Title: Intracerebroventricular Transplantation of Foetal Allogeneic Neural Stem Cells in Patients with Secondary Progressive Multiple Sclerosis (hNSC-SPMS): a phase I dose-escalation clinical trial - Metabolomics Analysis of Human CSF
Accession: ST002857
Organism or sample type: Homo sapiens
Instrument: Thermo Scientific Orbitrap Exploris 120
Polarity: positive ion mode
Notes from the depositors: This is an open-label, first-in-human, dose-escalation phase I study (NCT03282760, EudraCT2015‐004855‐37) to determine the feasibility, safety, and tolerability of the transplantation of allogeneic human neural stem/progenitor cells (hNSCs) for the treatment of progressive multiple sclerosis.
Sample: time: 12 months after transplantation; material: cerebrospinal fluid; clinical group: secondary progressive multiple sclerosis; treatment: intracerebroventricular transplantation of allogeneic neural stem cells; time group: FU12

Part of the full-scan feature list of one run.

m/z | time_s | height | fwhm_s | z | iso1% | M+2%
159.962 | 83 | 6.5e4 | 43 | - | - | -
101.012 | 83 | 5.5e4 | 3 | - | - | -
148.019 | 83 | 5.3e4 | 35 | - | - | -
100.510 | 84 | 7.4e5 | 61 | - | - | -
297.082 | 84 | 3.5e5 | 67 | - | - | -
156.966 | 84 | 1.7e5 | 45 | - | - | -
176.013 | 84 | 8.8e4 | 45 | - | - | -
99.014 | 85 | 2.5e5 | 5 | - | - | -
84.081 | 85 | 1.3e5 | 16 | - | - | -
141.959 | 85 | 5.4e5 | 60 | - | - | -
148.977 | 85 | 3.4e5 | 44 | - | - | -
265.253 | 85 | 5.4e4 | 58 | - | - | -
187.960 | 85 | 3.9e4 | 14 | - | - | -
171.993 | 86 | 4.5e5 | 46 | - | - | -
299.062 | 86 | 9.1e4 | 58 | - | - | -
125.986 | 86 | 7.6e4 | 58 | - | - | -
130.967 | 86 | 3.3e5 | 45 | - | - | -
153.949 | 86 | 1.0e5 | 43 | - | - | -
236.939 | 86 | 5.2e4 | 30 | - | - | -
139.963 | 86 | 3.9e4 | 29 | - | - | -
130.008 | 86 | 7.7e4 | 40 | - | - | -
101.012 | 86 | 5.6e4 | 18 | - | - | -
79.018 | 87 | 2.3e5 | 51 | - | - | -
112.520 | 87 | 3.9e4 | 3 | - | - | -
120.081 | 87 | 4.9e5 | 14 | 1 | 10 | -
151.950 | 87 | 1.4e5 | 52 | - | - | -
110.522 | 87 | 8.8e4 | 5 | - | - | -
186.981 | 87 | 8.1e4 | 59 | - | - | -
154.967 | 87 | 5.5e4 | 52 | - | - | -
145.035 | 87 | 4.3e4 | 37 | - | - | -
171.959 | 87 | 4.7e4 | 50 | - | - | -
131.904 | 87 | 5.5e4 | 58 | - | - | -
284.267 | 88 | 4.7e4 | 19 | - | - | -
241.216 | 88 | 4.6e4 | 51 | - | - | -
143.040 | 88 | 8.4e4 | 43 | - | - | -
362.226 | 88 | 6.2e4 | 66 | - | - | -
182.962 | 88 | 3.9e4 | 52 | - | - | -
99.014 | 88 | 2.5e5 | 2 | - | - | -
109.515 | 88 | 4.1e4 | 57 | - | - | -
119.086 | 90 | 4.8e5 | 63 | - | - | -
110.522 | 90 | 7.6e4 | 3 | - | - | -
555.176 | 90 | 6.6e4 | 63 | - | - | -
96.961 | 90 | 4.2e4 | 45 | - | - | -
99.014 | 90 | 2.4e5 | 2 | - | - | -
90.009 | 90 | 1.2e5 | 13 | - | - | -
267.268 | 90 | 4.4e4 | 51 | - | - | -
131.974 | 91 | 1.5e5 | 54 | - | - | -
111.969 | 91 | 4.1e4 | 53 | - | - | -
169.097 | 91 | 4.4e4 | 22 | - | - | -
157.086 | 91 | 4.3e4 | 41 | - | - | -
169.960 | 92 | 6.3e4 | 43 | - | - | -
90.009 | 92 | 1.2e5 | 9 | - | - | -
110.522 | 93 | 8.2e4 | 2 | - | - | -
125.071 | 93 | 8.0e4 | 19 | - | - | -
100.076 | 94 | 7.7e5 | 23 | - | - | -
257.248 | 94 | 4.1e4 | 55 | - | - | -
110.522 | 94 | 7.8e4 | 1 | - | - | -
255.376 | 95 | 5.6e4 | 38 | - | - | -
157.086 | 95 | 4.0e4 | 2 | - | - | -
176.972 | 95 | 5.5e5 | 45 | - | - | -
149.953 | 96 | 2.5e5 | 51 | - | - | -
122.058 | 96 | 5.7e4 | 11 | - | - | -
159.969 | 96 | 2.4e5 | 59 | - | - | -
217.034 | 96 | 4.2e4 | 65 | - | - | -
99.014 | 96 | 2.1e5 | 3 | - | - | -
167.963 | 96 | 9.2e4 | 43 | - | - | -
101.060 | 97 | 4.6e4 | 5 | - | - | -
101.079 | 97 | 4.3e4 | 22 | - | - | -
110.522 | 97 | 6.8e4 | 3 | - | - | -
177.967 | 99 | 4.6e4 | 51 | - | - | -
113.060 | 99 | 5.1e4 | 56 | - | - | -
200.972 | 100 | 1.9e5 | 54 | - | - | -
99.014 | 100 | 1.8e5 | 1 | - | - | -
441.189 | 100 | 5.1e4 | 18 | - | - | -
90.008 | 100 | 1.0e5 | 1 | - | - | -
99.014 | 101 | 1.9e5 | 1 | - | - | -
115.039 | 101 | 1.0e5 | 59 | - | - | -
90.009 | 101 | 9.9e4 | 5 | - | - | -
110.522 | 101 | 6.9e4 | 2 | - | - | -
76.039 | 101 | 5.7e4 | 7 | - | - | -
103.039 | 101 | 1.8e5 | 54 | - | - | -
157.086 | 101 | 4.3e4 | 9 | - | - | -
110.522 | 102 | 5.5e4 | 2 | - | - | -
99.014 | 103 | 1.9e5 | 1 | - | - | -
194.118 | 103 | 1.3e5 | 2 | - | - | -
184.961 | 103 | 6.2e4 | 37 | - | - | -
204.967 | 103 | 1.2e5 | 37 | - | - | -
187.960 | 103 | 5.2e4 | 12 | - | - | -
247.167 | 104 | 1.3e5 | 1 | - | - | -
252.073 | 104 | 3.0e5 | 1 | - | - | -
406.097 | 104 | 8.6e4 | 1 | - | - | -
173.078 | 104 | 8.3e4 | 1 | - | - | -
99.014 | 105 | 2.0e5 | 3 | - | - | -
220.118 | 105 | 1.3e5 | 1 | - | - | -
312.130 | 105 | 7.7e4 | 1 | - | - | -
144.102 | 105 | 4.1e4 | 18 | - | - | -
219.107 | 106 | 7.3e5 | 1 | - | - | -
232.154 | 106 | 2.5e5 | 1 | - | - | -
331.144 | 106 | 2.4e5 | 1 | - | - | -
166.086 | 106 | 9.9e4 | 3 | - | - | -
